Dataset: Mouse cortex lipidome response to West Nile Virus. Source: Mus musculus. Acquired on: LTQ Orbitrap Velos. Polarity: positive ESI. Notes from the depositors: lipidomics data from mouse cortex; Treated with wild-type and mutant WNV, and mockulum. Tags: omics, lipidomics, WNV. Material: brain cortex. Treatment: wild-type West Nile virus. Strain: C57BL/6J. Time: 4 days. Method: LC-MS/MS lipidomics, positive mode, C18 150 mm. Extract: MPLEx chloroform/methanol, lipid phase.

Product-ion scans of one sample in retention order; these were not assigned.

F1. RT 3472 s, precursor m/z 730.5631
{(339.2677, 7); (340.2805, 11); (341.3416, 9); (365.3043, 6); (366.2868, 4); (390.2738, 34); (391.2612, 57); (392.2474, 34); (589.5706, 100); (712.6577, 17)}

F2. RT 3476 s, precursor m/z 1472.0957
{(361.3412, 6); (364.3885, 8); (392.1834, 15); (579.4696, 100); (611.6010, 24); (720.6870, 21); (734.6268, 5); (752.7006, 67); (865.4641, 11); (1453.0837, 15)}

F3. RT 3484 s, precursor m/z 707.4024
{(321.9869, 29); (333.3179, 26); (351.2970, 100); (688.5770, 5); (690.2747, 58)}

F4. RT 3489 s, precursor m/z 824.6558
{(184.0729, 100); (185.0767, 14); (186.0776, 5); (252.2688, 6); (264.2679, 39); (683.5852, 3)}

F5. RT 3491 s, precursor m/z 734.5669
{(183.9926, 100); (294.2770, 69); (296.3625, 16); (312.2036, 4); (392.3669, 3); (448.3646, 3); (478.2110, 6); (502.4684, 3); (550.4673, 4); (552.5479, 4); (613.7490, 3); (614.7227, 4); (615.7249, 5); (635.5897, 17); (636.5919, 18); (674.5078, 7); (699.6324, 4); (706.3024, 5)}

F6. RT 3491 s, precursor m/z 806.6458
{(95.0855, 4); (184.0731, 38); (250.2526, 10); (252.2682, 15); (262.2528, 53); (264.2682, 100); (266.2839, 3); (280.2632, 5); (282.2788, 11); (614.5851, 4); (626.5865, 17); (628.6019, 7)}

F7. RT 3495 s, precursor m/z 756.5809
{(390.2766, 5); (391.2435, 7); (392.2747, 6); (576.5956, 4); (613.6019, 10); (614.6090, 22); (615.5726, 100); (697.4207, 16); (738.6683, 11)}

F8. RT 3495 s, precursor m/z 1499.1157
{(390.4489, 4); (392.2751, 5); (393.2123, 8); (563.6332, 9); (605.6543, 61); (606.6817, 17); (607.5212, 11); (613.6320, 47); (655.6848, 5); (667.0908, 3); (736.6925, 4); (745.2780, 4); (746.5359, 50); (747.6656, 24); (748.5810, 8); (753.5258, 30); (754.6361, 100); (796.8374, 5); (822.5999, 3); (848.7549, 3); (849.8783, 3); (893.5103, 4); (997.7244, 7); (1034.7352, 3); (1061.0950, 4)}

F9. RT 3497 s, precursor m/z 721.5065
{(184.0652, 15); (579.6104, 13); (580.5549, 24); (581.5939, 100); (663.4795, 7); (705.6393, 4)}

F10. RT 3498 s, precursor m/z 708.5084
{(495.2651, 25); (496.2682, 49); (551.3278, 30); (552.3310, 100); (607.3899, 14); (608.3931, 76); (664.4562, 21)}

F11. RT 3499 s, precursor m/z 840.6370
{(183.9756, 100); (184.9224, 10); (186.0760, 4); (491.2647, 6); (534.4290, 4); (556.2506, 5); (655.6498, 21); (742.8392, 5)}

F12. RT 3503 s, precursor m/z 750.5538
{(364.2603, 5); (390.2477, 5); (606.5626, 22); (607.6053, 43); (608.5845, 100); (609.5431, 59); (610.2462, 3); (663.5364, 3); (707.5308, 8)}

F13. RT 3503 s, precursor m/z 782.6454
{(146.9812, 5); (184.0729, 100); (262.2521, 12); (263.2558, 12)}

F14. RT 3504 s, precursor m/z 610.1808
{(149.0447, 25); (167.0552, 6); (221.0840, 37); (225.0427, 4); (239.0946, 18); (266.9985, 5); (281.0508, 20); (285.0092, 53); (299.0613, 28); (344.9761, 9); (355.0694, 100); (400.9842, 15); (415.0359, 9); (418.9948, 10)}

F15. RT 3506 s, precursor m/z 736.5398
{(186.1227, 29); (269.0022, 42); (290.2766, 99); (292.3434, 91); (437.3317, 46); (445.3419, 16); (467.5488, 56); (558.4758, 70); (719.5513, 100)}

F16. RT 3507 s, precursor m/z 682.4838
{(155.9997, 27); (159.0837, 40); (171.0294, 30); (185.1604, 66); (192.0789, 16); (209.2097, 26); (213.1621, 100); (243.8551, 44); (257.2015, 38); (267.1823, 37); (269.2538, 19); (297.2997, 39); (357.3184, 22); (379.2689, 33); (387.4300, 16); (397.4348, 52); (398.4542, 37); (584.7116, 36); (590.6908, 21); (664.5127, 22)}

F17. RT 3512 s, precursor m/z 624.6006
{(166.9988, 4); (170.0127, 5); (175.1493, 4); (211.1922, 10); (235.2740, 13); (249.1303, 4); (264.2802, 7); (337.3993, 6); (340.1856, 7); (347.2982, 4); (352.2004, 7); (408.3642, 5); (410.3268, 11); (428.4526, 12); (449.4476, 4); (522.5204, 15); (534.6635, 3); (548.6225, 74); (550.3721, 8); (551.6601, 42); (561.5641, 25); (566.6100, 84); (568.5323, 64); (577.8342, 7); (606.4593, 35); (607.6542, 100)}

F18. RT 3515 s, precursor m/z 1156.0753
{(421.2671, 6); (509.2681, 3); (517.4961, 10); (521.2124, 7); (522.3856, 5); (527.3546, 5); (528.3320, 17); (552.3304, 9); (569.5536, 7); (588.7679, 40); (589.6233, 100); (590.6650, 48); (595.4030, 10); (794.4941, 4); (945.8427, 3); (972.6925, 5); (1004.5657, 8); (1033.9926, 5); (1078.8936, 6); (1125.6667, 4); (1137.9854, 16); (1138.9946, 6)}

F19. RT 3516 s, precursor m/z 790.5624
{(183.9866, 70); (185.0444, 24); (186.1002, 13); (385.3049, 18); (406.3296, 100); (505.6516, 4); (506.4851, 19); (524.5319, 4); (605.6450, 42); (610.6881, 18); (627.5470, 4); (628.6414, 6); (649.5963, 27); (693.1304, 7); (747.6774, 35); (772.5677, 23)}

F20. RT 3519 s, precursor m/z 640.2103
{(96.8900, 20); (102.8838, 19); (106.8616, 24); (111.9915, 19); (135.0911, 21); (161.9502, 24); (172.9968, 19); (213.8179, 19); (246.1851, 22); (283.2639, 26); (313.2732, 100); (314.2775, 30); (327.2283, 29); (350.8921, 20); (361.2728, 26); (373.3644, 23); (383.2528, 46); (384.2612, 29); (386.7866, 21); (547.0490, 22); (577.0419, 21); (605.5234, 38); (612.6572, 22)}

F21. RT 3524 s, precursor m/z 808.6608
{(184.0730, 100); (185.0766, 14); (186.0773, 8); (264.2683, 7)}

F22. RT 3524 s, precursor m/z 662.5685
{(551.3670, 11); (564.6110, 5); (607.3679, 100)}

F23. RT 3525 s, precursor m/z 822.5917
{(183.9753, 3); (341.4171, 4); (662.4703, 3); (680.7885, 5); (681.5939, 100); (763.5326, 7); (779.6989, 3); (794.7773, 4); (804.6512, 4)}

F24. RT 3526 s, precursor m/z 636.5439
{(183.9653, 10); (255.1910, 13); (307.3297, 11); (308.2650, 9); (315.3229, 26); (328.8424, 14); (340.0750, 19); (364.3418, 8); (366.2917, 8); (377.3280, 8); (450.6693, 13); (477.3495, 14); (495.5143, 11); (510.3969, 12); (538.3126, 10); (548.2035, 13); (552.4946, 14); (566.4900, 26); (572.5979, 48); (573.5588, 11); (576.4829, 18); (580.2767, 10); (591.5350, 14); (601.5905, 26); (606.7836, 11); (618.6665, 100); (619.6432, 78); (630.3686, 12)}

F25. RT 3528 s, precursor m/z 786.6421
{(184.0497, 17); (294.2850, 100); (296.2889, 11); (503.2469, 7); (610.4507, 5); (645.4509, 6); (726.6833, 6); (727.5487, 26); (743.6053, 11); (768.6472, 4)}

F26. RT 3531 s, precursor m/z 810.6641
{(184.0354, 10); (627.6282, 18); (751.5322, 100); (810.6588, 95)}

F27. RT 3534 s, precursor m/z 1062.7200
{(276.1386, 16); (403.2783, 15); (412.2895, 39); (413.0501, 25); (424.1839, 74); (427.1998, 25); (448.2049, 15); (458.2936, 15); (468.4175, 17); (486.2902, 12); (487.2188, 18); (498.4485, 95); (500.3801, 22); (547.5819, 20); (594.3146, 30); (621.7314, 12); (639.7217, 19); (641.6487, 63); (677.7592, 28); (731.1885, 13); (757.7657, 13); (778.2832, 26); (814.6927, 15); (906.8896, 23); (975.3583, 16); (1026.9303, 14); (1044.7502, 100); (1062.7212, 70)}

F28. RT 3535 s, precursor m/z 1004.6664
{(219.1945, 21); (325.3074, 16); (365.2907, 8); (384.1158, 11); (444.1395, 8); (494.3019, 13); (550.3783, 19); (568.2751, 15); (602.2474, 11); (640.3948, 7); (651.6410, 7); (666.5968, 9); (674.4618, 14); (730.5264, 16); (752.1045, 11); (768.6796, 9); (778.6134, 7); (786.6079, 53); (808.3602, 8); (820.6073, 15); (834.6257, 28); (836.4347, 18); (892.6086, 19); (946.7957, 9); (948.6852, 100); (985.9896, 8); (986.7229, 32); (987.7192, 6)}

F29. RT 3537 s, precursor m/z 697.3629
{(193.0362, 4); (305.2879, 4); (311.2630, 100); (323.3737, 11); (598.5240, 7); (599.5461, 9); (680.4095, 29)}

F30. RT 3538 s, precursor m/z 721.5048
{(109.1010, 3); (184.0729, 100); (185.0769, 6); (580.5356, 27)}

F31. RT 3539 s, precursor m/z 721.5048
{(183.9716, 15); (578.6594, 4); (579.5536, 13); (580.6167, 100); (606.6706, 5); (623.5593, 4)}

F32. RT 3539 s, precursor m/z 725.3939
{(339.2431, 6); (361.3625, 16); (362.2654, 5); (364.2676, 38); (365.3114, 17); (373.3803, 4); (386.2916, 3); (409.4417, 3); (465.4020, 4); (483.3764, 16); (562.6915, 4); (563.5969, 26); (579.6764, 6); (600.3877, 4); (601.5620, 20); (605.5988, 14); (623.5422, 9); (624.5223, 16); (626.8083, 9); (627.6027, 100); (666.6218, 4); (679.7834, 10); (680.6387, 5); (681.5391, 64); (682.4901, 30); (706.4847, 3); (707.5511, 21); (708.5935, 7)}

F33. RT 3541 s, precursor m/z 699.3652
{(305.3665, 9); (307.3538, 6); (323.3032, 72); (324.2856, 41); (325.3587, 34); (340.0888, 8); (341.0707, 6); (342.1144, 16); (680.5734, 5); (682.2930, 100)}

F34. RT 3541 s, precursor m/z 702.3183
{(311.3539, 4); (313.2112, 9); (339.3510, 29); (364.2524, 100); (390.2799, 53); (392.4098, 14); (684.6174, 32); (685.4836, 4)}

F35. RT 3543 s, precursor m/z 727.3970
{(339.2875, 54); (437.6815, 24); (455.3932, 57); (460.3619, 16); (546.7776, 35); (547.5924, 39); (567.4180, 17); (578.9490, 9); (602.5017, 28); (628.7892, 60); (629.5817, 26); (634.1620, 18); (636.6038, 55); (670.7708, 47); (683.5557, 100); (695.7692, 39); (708.6803, 50); (709.8939, 61)}

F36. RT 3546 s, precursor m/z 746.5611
{(184.0431, 29); (605.5806, 100); (648.6643, 4)}

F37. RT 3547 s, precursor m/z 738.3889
{(95.0854, 5); (97.1013, 6); (120.9663, 8); (146.9815, 29); (164.0079, 12); (184.0730, 100); (185.0766, 37); (186.0773, 28); (187.0806, 8); (264.2680, 13); (266.2836, 4); (267.2882, 6); (292.2987, 6); (294.3145, 26); (295.3182, 25); (332.3709, 3); (373.9558, 3); (398.0909, 3); (408.2392, 4); (433.3654, 3); (436.6767, 3); (457.8299, 3); (505.3907, 3); (554.1428, 3); (597.5140, 5); (640.4534, 5)}

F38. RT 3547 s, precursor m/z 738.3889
{(184.0385, 23); (185.0932, 19); (186.0240, 8); (283.2336, 4); (292.3548, 5); (295.2897, 12); (400.3234, 13); (453.4149, 6); (497.2940, 4); (531.1206, 4); (558.6642, 11); (575.7041, 8); (576.7368, 6); (579.3519, 7); (591.6138, 62); (592.6359, 56); (597.7242, 10); (601.5174, 5); (613.6334, 60); (614.6273, 31); (615.5634, 6); (639.6321, 4); (679.9177, 5); (680.9219, 4); (691.8545, 6); (695.5951, 100); (719.5687, 15); (720.5546, 13)}

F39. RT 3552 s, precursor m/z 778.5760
{(184.1100, 8); (379.3486, 22); (387.3781, 7); (392.2972, 34); (403.7700, 10); (416.3117, 6); (423.2839, 9); (429.2389, 5); (467.4270, 8); (615.7112, 19); (637.6068, 20); (735.5707, 100); (760.6619, 14)}

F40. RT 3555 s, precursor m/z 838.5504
{(264.2466, 6); (569.4438, 3); (645.9675, 3); (646.9091, 7); (653.5595, 13); (658.6899, 100); (659.3858, 6); (660.7646, 18); (676.6611, 47); (751.5491, 3); (820.9257, 7)}

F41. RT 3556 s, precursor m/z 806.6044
{(390.2754, 9); (391.2675, 16); (418.3815, 5); (497.2873, 100); (498.4159, 30); (551.4102, 36); (552.5735, 12); (627.7155, 8); (645.7100, 7); (666.6274, 8); (788.6295, 5); (789.7644, 10)}

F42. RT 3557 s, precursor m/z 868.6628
{(183.9804, 100); (185.0548, 22); (185.9630, 11); (208.0041, 6); (583.3995, 5); (584.3042, 9); (661.7023, 5); (683.6710, 12); (685.5930, 3); (770.6355, 4); (781.6830, 6); (809.4807, 4)}

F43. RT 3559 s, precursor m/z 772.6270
{(168.1068, 7); (184.1124, 39); (424.4086, 10); (490.3939, 7); (491.3623, 10); (504.4926, 10); (508.5374, 8); (589.4401, 11); (590.4683, 20); (631.5287, 20); (649.3992, 6); (674.7640, 12); (683.9791, 7); (712.6333, 21); (713.6427, 100); (714.3484, 9); (730.0531, 3); (758.1444, 13)}

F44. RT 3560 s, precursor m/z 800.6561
{(163.9294, 9); (184.1771, 10); (184.9877, 6); (194.9255, 7); (282.2649, 66); (295.0672, 10); (369.2596, 12); (390.3763, 14); (427.2856, 17); (489.3535, 16); (519.1099, 15); (547.3967, 8); (590.8840, 24); (614.2153, 13); (617.6251, 38); (620.7765, 86); (638.6570, 100); (642.0554, 30); (659.5604, 24); (677.6863, 15); (702.5752, 24); (741.5159, 21); (757.6401, 45); (762.0409, 17); (765.3475, 14)}

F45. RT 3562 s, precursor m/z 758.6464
{(146.9817, 3); (184.0729, 100); (266.2830, 4); (284.2938, 10); (294.3146, 15); (302.3041, 4); (312.3254, 4); (578.5853, 30)}

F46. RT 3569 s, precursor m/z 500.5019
{(135.0138, 18); (185.1052, 24); (193.1344, 19); (199.1092, 13); (227.1595, 34); (233.0431, 13); (240.0666, 16); (241.1893, 15); (255.1753, 23); (268.3271, 19); (280.2350, 15); (304.2246, 13); (327.3723, 15); (335.2050, 25); (336.2869, 24); (346.2794, 23); (374.2726, 19); (384.3667, 20); (391.2738, 16); (392.4101, 28); (416.4724, 13); (430.1379, 19); (437.4241, 45); (438.2825, 12); (442.3793, 32); (464.8351, 20); (482.5768, 100); (483.5091, 25)}

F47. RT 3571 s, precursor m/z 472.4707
{(161.1182, 27); (175.1506, 44); (227.2638, 39); (241.2421, 39); (318.2663, 56); (341.1770, 69); (373.2053, 38); (414.3777, 38); (455.3874, 100)}

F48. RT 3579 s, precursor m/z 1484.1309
{(389.3240, 38); (392.2189, 10); (512.3121, 11); (563.3010, 9); (623.6290, 10); (639.5364, 4); (704.4791, 9); (750.7614, 7); (762.4526, 10); (780.6017, 100); (808.8135, 9); (832.6315, 10); (846.1890, 12); (917.6278, 9); (918.5964, 8); (954.9705, 25); (1030.9454, 38)}

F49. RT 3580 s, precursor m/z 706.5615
{(184.0106, 9); (313.3126, 14); (314.2480, 22); (315.3054, 15); (365.4282, 3); (392.2755, 52); (393.2775, 100); (394.2924, 73); (686.7283, 3); (688.6024, 46)}

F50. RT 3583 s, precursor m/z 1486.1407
{(389.3444, 20); (390.3245, 17); (392.2241, 28); (393.3152, 29); (512.3380, 4); (563.6799, 4); (564.5246, 3); (639.6559, 3); (640.7917, 16); (641.5869, 4); (704.5105, 10); (705.5774, 17); (706.6134, 12); (762.5931, 5); (780.5945, 49); (781.6201, 100); (782.5995, 61); (955.7473, 9); (956.8923, 11); (1031.6935, 12); (1032.9702, 22)}

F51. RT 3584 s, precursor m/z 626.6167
{(130.0142, 23); (171.1292, 14); (236.1836, 12); (262.2589, 7); (283.2720, 16); (296.2446, 10); (297.3233, 26); (311.3334, 12); (339.3004, 61); (340.3642, 24); (343.3318, 7); (344.3825, 7); (367.2236, 7); (377.3081, 8); (418.1953, 26); (481.3276, 11); (493.6995, 31); (514.1877, 14); (524.5709, 16); (528.7025, 33); (545.4197, 12); (562.5668, 15); (563.5068, 92); (568.4378, 45); (581.6572, 100); (584.4614, 9); (608.7035, 40); (609.6343, 37)}
